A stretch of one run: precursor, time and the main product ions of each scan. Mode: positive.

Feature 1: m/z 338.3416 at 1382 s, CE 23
63.095(21),
100.094(24),
138.012(22),
175.030(23),
338.341(100)

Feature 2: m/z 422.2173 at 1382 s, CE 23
88.978(100),
109.903(75),
156.975(68),
223.969(64),
272.984(63)

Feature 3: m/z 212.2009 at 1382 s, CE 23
51.163(12),
51.943(14),
53.893(13),
68.225(15),
71.768(12),
74.295(13),
89.146(15),
212.201(100)

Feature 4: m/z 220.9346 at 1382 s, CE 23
69.924(23),
90.977(100),
103.098(22),
159.913(21),
162.072(24),
213.142(22)

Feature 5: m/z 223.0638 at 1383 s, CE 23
61.977(16),
71.022(17),
136.912(17),
141.103(15),
223.064(100)

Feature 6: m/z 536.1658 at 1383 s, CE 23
228.993(29),
281.053(28),
288.795(26),
299.062(100),
415.038(45)

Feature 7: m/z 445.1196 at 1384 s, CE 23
57.182(46),
59.555(56),
80.001(50),
95.846(50),
136.745(51),
156.294(54),
198.735(56),
247.253(48),
359.029(100)

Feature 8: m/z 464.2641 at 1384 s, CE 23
66.058(87),
226.267(100),
274.712(81),
289.902(97),
390.024(94)

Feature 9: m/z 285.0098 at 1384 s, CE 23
53.902(74),
56.013(98),
134.001(87),
158.000(85),
165.008(90),
217.946(100)

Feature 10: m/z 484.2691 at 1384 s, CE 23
245.239(51),
371.858(52),
423.868(57),
484.275(100)

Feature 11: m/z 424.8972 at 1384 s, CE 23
88.978(76),
100.872(76),
162.187(86),
192.130(72),
347.762(72),
356.849(100),
386.332(71)

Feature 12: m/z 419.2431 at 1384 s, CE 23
52.131(87),
96.503(88),
125.475(100),
166.480(86),
182.382(81),
278.584(89),
291.331(84),
346.386(89),
369.501(90),
371.160(84)

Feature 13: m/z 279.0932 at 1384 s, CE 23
62.961(21),
68.011(22),
150.095(22),
203.212(22),
239.112(24),
279.094(100)

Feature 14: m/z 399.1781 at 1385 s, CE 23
50.969(2),
93.887(2),
160.021(2),
160.859(2),
199.077(2),
260.021(2),
399.177(100)

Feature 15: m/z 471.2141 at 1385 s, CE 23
104.886(32),
122.096(36),
202.065(58),
253.866(29),
296.968(37),
471.217(100)

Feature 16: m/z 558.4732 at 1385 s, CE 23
124.942(66),
174.068(84),
193.037(77),
282.013(70),
456.326(100),
475.158(77)

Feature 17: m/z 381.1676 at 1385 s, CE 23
138.980(6),
263.291(6),
312.861(8),
338.841(6),
381.167(100)

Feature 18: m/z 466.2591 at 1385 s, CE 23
55.407(83),
56.316(83),
61.861(89),
66.436(100),
97.493(91),
98.894(87),
120.511(92),
167.573(87),
281.706(82),
307.069(96)

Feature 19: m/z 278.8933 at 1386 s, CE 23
99.906(91),
133.032(100)

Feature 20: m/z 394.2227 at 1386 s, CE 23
50.912(100),
74.917(86),
94.095(97),
178.944(95),
195.906(97),
240.249(92),
359.309(98)

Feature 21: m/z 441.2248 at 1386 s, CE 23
70.908(4),
102.064(4),
105.136(4),
129.132(4),
287.084(4),
441.225(100)

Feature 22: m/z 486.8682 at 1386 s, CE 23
190.099(84),
214.230(79),
296.343(78),
341.930(100)

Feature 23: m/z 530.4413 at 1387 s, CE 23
63.156(86),
64.426(82),
64.721(86),
80.197(98),
81.432(79),
87.002(80),
138.411(80),
190.690(87),
379.232(84),
444.482(100)

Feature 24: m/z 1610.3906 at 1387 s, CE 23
259.164(86),
331.858(87),
393.247(91),
393.282(100),
499.289(88),
562.023(81),
629.777(83),
1140.167(90),
1261.051(96)

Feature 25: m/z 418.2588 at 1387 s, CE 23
71.057(99),
136.182(92),
197.823(93),
205.943(95),
321.187(93),
327.385(100)

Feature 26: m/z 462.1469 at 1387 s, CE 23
55.969(87),
67.856(81),
80.193(92),
82.220(91),
158.240(90),
350.885(100)

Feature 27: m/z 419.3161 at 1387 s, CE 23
121.090(84),
241.746(100),
245.299(86),
306.840(90),
316.323(82)

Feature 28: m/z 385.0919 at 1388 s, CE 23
57.045(11),
88.027(11),
180.872(12),
202.066(19),
223.111(13),
236.024(12),
243.917(11),
267.109(11),
285.063(12),
385.092(100)

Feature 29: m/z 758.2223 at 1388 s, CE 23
149.045(12),
221.085(11),
239.095(18),
281.051(32),
299.061(100),
355.070(45),
359.028(38),
415.036(31),
429.088(64),
503.107(44)

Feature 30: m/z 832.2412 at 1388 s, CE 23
154.150(8),
221.085(15),
239.095(18),
281.051(16),
299.062(35),
355.070(100),
359.030(14),
415.035(13),
429.088(12),
503.107(9)

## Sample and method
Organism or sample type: Homo sapiens
Mass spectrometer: Thermo Orbitrap Exploris 240
Treatment: HCMV infection (TB40/E-GFP)
Material: cultured fibroblast cells
Strain: HFF-hTERT fibroblasts
Time: 72 hours post infection
Sample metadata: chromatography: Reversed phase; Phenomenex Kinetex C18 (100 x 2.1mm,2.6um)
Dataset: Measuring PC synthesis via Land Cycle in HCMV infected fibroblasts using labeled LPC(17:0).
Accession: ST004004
